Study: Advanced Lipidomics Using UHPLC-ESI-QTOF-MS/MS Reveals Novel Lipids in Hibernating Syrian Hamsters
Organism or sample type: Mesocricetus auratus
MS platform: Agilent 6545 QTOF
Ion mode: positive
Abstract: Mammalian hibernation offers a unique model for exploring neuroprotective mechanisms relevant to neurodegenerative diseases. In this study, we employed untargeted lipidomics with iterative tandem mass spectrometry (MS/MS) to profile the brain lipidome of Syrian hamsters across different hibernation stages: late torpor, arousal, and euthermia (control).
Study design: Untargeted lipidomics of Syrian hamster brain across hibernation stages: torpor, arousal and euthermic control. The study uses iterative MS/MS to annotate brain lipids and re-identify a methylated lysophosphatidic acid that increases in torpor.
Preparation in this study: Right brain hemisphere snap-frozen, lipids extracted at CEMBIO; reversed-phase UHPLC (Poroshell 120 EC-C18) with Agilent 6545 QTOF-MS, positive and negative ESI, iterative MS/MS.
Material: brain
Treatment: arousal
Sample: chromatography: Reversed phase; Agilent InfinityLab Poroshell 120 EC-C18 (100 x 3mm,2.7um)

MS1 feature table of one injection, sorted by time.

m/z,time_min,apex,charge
582.423,3.47,1.8e3,1
628.356,3.47,1.2e3,-
508.339,3.48,3.7e3,1
466.368,3.48,6.0e2,-
107.071,3.48,5.5e2,-
408.368,3.50,3.3e3,-
282.279,3.50,7.1e2,-
745.219,3.52,9.9e2,-
345.232,3.52,4.9e2,-
526.287,3.55,3.7e3,1
691.529,3.55,3.5e3,1
749.477,3.55,3.3e3,1
726.603,3.55,2.7e3,-
395.305,3.55,2.4e3,-
409.321,3.55,1.8e3,1
429.253,3.55,1.5e3,-
423.336,3.55,1.3e3,-
572.452,3.55,1.2e3,-
690.531,3.55,9.4e2,-
437.352,3.55,9.0e2,-
608.291,3.55,9.0e2,-
511.255,3.55,6.9e2,-
714.236,3.55,6.6e2,-
465.330,3.55,5.8e2,-
415.274,3.55,5.6e2,-
479.404,3.55,5.0e2,-
717.553,3.57,5.0e2,-
435.265,3.58,2.0e3,-
333.299,3.58,7.2e2,-
629.502,3.58,6.2e2,-
378.330,3.58,5.3e2,-
258.279,3.58,5.0e2,-
499.409,3.58,5.0e2,-
584.473,3.60,2.1e3,-
558.354,3.60,7.4e2,-
358.368,3.60,5.9e2,-
264.159,3.60,4.8e2,-
298.310,3.61,6.3e2,-
256.299,3.61,4.8e2,-
394.352,3.63,3.7e3,1
318.278,3.63,6.0e2,-
158.998,3.63,5.7e2,-
530.321,3.65,1.2e3,-
559.428,3.65,6.1e2,-
303.289,3.65,5.1e2,-
540.446,3.66,3.3e3,-
716.550,3.66,7.0e2,-
598.488,3.66,5.3e2,-
436.268,3.68,6.6e2,-
379.283,3.70,2.6e3,1
180.126,3.70,5.2e2,-
364.342,3.71,1.2e3,-
790.587,3.71,5.5e2,-
689.520,3.71,5.1e2,-
408.309,3.73,2.3e3,-
702.535,3.73,9.9e2,-
611.168,3.75,4.0e3,1
593.157,3.75,3.7e3,1
241.074,3.75,3.5e3,-
355.069,3.75,1.7e3,-
389.112,3.75,1.1e3,-
399.365,3.75,1.0e3,-
207.032,3.75,8.4e2,-
309.289,3.75,8.1e2,-
400.377,3.75,6.6e2,-
226.182,3.75,5.4e2,-
633.150,3.76,8.6e2,-
312.362,3.78,1.1e3,-
188.165,3.78,5.5e2,-
378.328,3.81,5.4e2,-
388.394,3.83,3.2e3,-
788.610,3.85,5.5e2,-
301.223,3.85,5.0e2,-
453.398,3.86,1.5e3,-
532.366,3.86,1.3e3,-
357.147,3.86,7.6e2,-
232.930,3.86,6.9e2,-
426.368,3.86,5.4e2,-
202.962,3.86,5.2e2,-
347.315,3.88,5.4e2,-
150.026,3.88,5.0e2,-
488.311,3.90,1.7e3,1
510.295,3.90,9.6e2,-
363.253,3.90,8.0e2,-
144.102,3.90,5.6e2,-
244.191,3.91,1.0e3,-
238.093,3.91,8.5e2,-
226.181,3.91,7.2e2,-
250.179,3.91,6.3e2,-
228.196,3.93,3.0e3,-
408.308,3.93,1.9e3,-
388.341,3.93,5.9e2,-
367.280,3.95,1.7e3,-
391.350,3.96,1.9e3,-
585.446,3.96,9.4e2,-
506.388,3.96,9.2e2,-
819.237,3.96,5.3e2,-
544.421,3.96,5.2e2,-
492.345,3.98,1.1e3,-
747.535,3.98,5.0e2,-
